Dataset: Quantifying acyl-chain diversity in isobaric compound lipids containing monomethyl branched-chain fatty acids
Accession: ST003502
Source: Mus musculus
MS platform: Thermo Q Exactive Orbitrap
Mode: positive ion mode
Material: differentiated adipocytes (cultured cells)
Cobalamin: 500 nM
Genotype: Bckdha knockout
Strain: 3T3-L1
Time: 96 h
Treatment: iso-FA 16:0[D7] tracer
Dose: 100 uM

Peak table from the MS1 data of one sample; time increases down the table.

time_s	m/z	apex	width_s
1252	605.4540	1.9e6	7
1252	593.5132	1.6e6	6
1252	1155.9708	7.8e5	5
1252	665.5101	6.8e5	5
1252	1558.1788	6.3e5	5
1252	640.5854	5.3e5	6
1252	626.5717	3.9e5	5
1252	686.5723	3.4e5	6
1252	643.5291	3.2e5	6
1252	1580.1581	3.2e5	3
1252	688.5871	3.1e5	5
1252	668.6190	3.1e5	7
1253	638.5714	1.5e6	6
1253	631.4694	1.3e6	8
1253	629.5498	6.7e5	6
1253	1181.9875	4.3e5	6
1253	666.6019	3.7e5	8
1254	761.6179	1.3e6	7
1254	726.5666	4.2e5	6
1254	652.5877	4.0e5	7
1255	815.6345	2.7e6	8
1255	792.5505	2.3e6	8
1255	822.6598	2.1e6	5
1255	781.6205	1.6e6	8
1255	836.6135	6.2e5	7
1255	838.6313	3.8e5	7
1255	679.4304	3.1e5	10
1255	740.5584	6.5e5	8
1256	798.6362	7.9e5	7
1256	844.6402	6.3e5	6
1256	762.6276	3.2e5	4
1256	716.5584	3.1e5	8
1256	814.5296	3.0e5	6
1257	638.5351	1.8e6	7
1257	612.5196	8.4e5	14
1257	422.3259	5.8e5	107
1257	666.5663	5.2e5	6
1257	643.4905	4.0e5	5
1257	766.6179	2.9e5	9
1258	760.5850	1.6e6	3
1258	732.5530	6.1e5	3
1258	820.7374	5.7e5	6
1258	786.5996	5.2e5	3
1258	741.6113	3.6e5	3
1258	758.5691	3.5e5	9
1258	734.5666	3.4e5	3
1258	759.5750	2.9e5	14
1259	551.5506	1.7e6	7
1260	652.6708	9.3e5	8
1260	720.5536	8.1e5	6
1260	776.6150	4.7e5	8
1260	763.6333	3.9e5	6
1261	588.5323	1.1e6	6
1261	641.5113	4.5e5	14
1261	804.6313	4.2e5	6
1261	778.5733	4.2e5	9
1262	768.5510	3.3e6	8
1262	566.5502	2.3e6	6
1262	636.5558	7.4e5	10
1262	790.5297	6.0e5	9
1262	847.6894	3.1e5	7
1262	807.6349	2.1e6	8
1262	796.6209	8.9e5	6
1262	605.5499	7.7e5	7
1262	784.5831	4.0e5	7
1263	451.3607	9.7e5	198
1263	435.3214	7.1e5	68
1264	780.5898	2.1e6	7
1264	776.5559	9.5e5	8
1265	778.6164	2.5e6	6
1265	612.5921	2.0e6	6
1265	756.6342	1.5e6	5
1265	738.6241	9.0e5	6
1267	830.6479	1.1e6	8
1267	761.6182	6.7e5	6
1267	808.6665	5.0e5	8
1268	660.5558	7.1e5	6
1268	790.6550	2.9e5	10
1269	665.5104	5.2e5	6
1269	750.5590	1.3e6	4
1269	429.2398	1.2e6	63
1269	840.6471	1.1e6	6
1269	765.5778	1.0e6	4
1269	803.5426	9.4e5	29
1269	760.5841	9.1e5	4
1269	755.6647	6.1e5	6
1269	574.5557	5.3e5	6
1269	702.5662	5.1e5	6
1269	385.2736	4.3e5	6
1269	592.5662	4.2e5	5
1269	802.6308	4.1e5	15
1269	589.4800	3.5e5	4
1269	820.7384	3.4e5	5
1270	799.6694	1.9e6	7
1270	607.5635	1.1e6	6
1270	798.6365	7.4e5	9
1270	821.6508	5.0e5	7
1270	612.5192	4.1e5	7
1270	773.6995	3.2e5	11
1270	664.5499	2.9e5	10
1271	638.5345	1.6e6	7
1271	661.6102	1.4e6	7
1271	659.5944	1.1e6	8
1271	689.6412	4.3e5	7
1271	675.6259	3.9e5	7
1272	832.2401	1.1e6	6
1272	833.2408	9.3e5	6
1272	834.2390	8.0e5	6
1272	772.6209	7.7e5	10
1272	746.6050	3.5e5	8
1273	750.6232	8.1e5	10
1273	782.6496	5.6e5	8
1273	299.2576	3.4e5	6
1274	605.5836	1.6e6	7
1274	745.6677	1.4e6	10
1274	804.6323	9.1e5	9
1274	802.5721	5.0e5	6
1274	603.4958	4.8e5	7
1274	598.5399	4.0e5	6
1274	521.4561	3.1e5	7
1275	708.6130	3.5e6	6
1275	694.5973	3.4e6	7
1275	381.2993	2.6e6	6
1275	722.6287	2.3e6	6
1275	673.4797	2.1e6	6
1275	780.5895	1.9e6	6
1275	736.6443	1.8e6	6
1275	666.5657	1.2e6	6
1275	547.4715	8.0e5	6
1275	565.5908	6.0e5	6
1276	768.5894	3.7e5	8
1276	600.6280	3.7e5	6
1276	320.3171	2.9e5	6
1276	776.5557	1.9e6	6
1276	798.5386	6.4e5	6
1276	823.6902	2.9e5	10
1277	748.6206	1.2e6	8
1277	737.6172	3.6e5	12
1277	717.5628	3.0e5	10
1278	712.6076	7.8e5	10
1278	773.6532	5.6e5	8
1278	467.3727	4.4e5	11
1279	744.5824	7.3e5	11
1279	775.6385	5.0e5	10
1280	605.4748	3.5e5	8
1281	600.5193	2.2e6	7
1281	668.5819	1.2e6	14
1281	683.6000	5.0e5	15
1281	797.6735	4.4e5	6
1281	1287.8272	3.1e5	8
1282	798.6001	1.9e6	6
1282	655.5683	1.7e6	14
1282	774.6339	9.5e5	11
1282	353.2680	8.9e5	7
1282	647.4646	6.5e5	13
1282	355.2835	4.9e5	7
1282	803.6350	4.1e5	11
1282	624.6401	3.7e6	6
1282	764.6390	1.6e6	10
1282	743.5789	1.6e6	11
1282	820.7286	1.5e6	5
1282	609.6037	1.2e6	6
1282	603.5219	7.6e5	7
1282	662.5716	7.1e5	7
1282	281.2945	6.3e5	5
1282	769.5941	6.3e5	12
1282	623.6190	6.2e5	7
1282	972.7343	5.8e5	5
1282	549.4877	5.7e5	7
1282	994.7164	5.1e5	6
1282	820.5814	4.7e5	6
1282	1265.8454	4.1e5	7
1282	808.7014	4.0e5	10
1282	711.6311	3.3e5	14
1282	792.6713	3.0e5	10
1282	842.7093	2.9e5	6
1283	678.5659	2.5e6	9
1283	1152.1078	2.1e6	6
1283	282.2785	2.1e6	6
1283	310.3098	1.7e6	6
1283	824.6525	8.4e5	7
1283	766.6544	8.2e5	12
1283	465.3573	7.5e5	11
1283	683.5212	6.7e5	8
1283	641.5107	6.0e5	5
1283	636.5557	5.8e5	8
1283	686.5711	5.6e5	5
1283	309.3259	5.1e5	7
1283	1130.1267	4.9e5	4
1283	667.5274	4.7e5	8
1283	780.6694	4.1e5	11
1283	794.6849	4.0e5	9
1283	596.6097	3.7e5	6
1283	850.6691	3.1e5	11
1284	558.5472	2.4e6	6
1284	799.6676	9.4e5	8
1284	757.5929	4.7e5	13
1284	706.5975	3.6e5	10
1285	593.5837	1.7e6	6
1285	584.5623	1.6e6	6
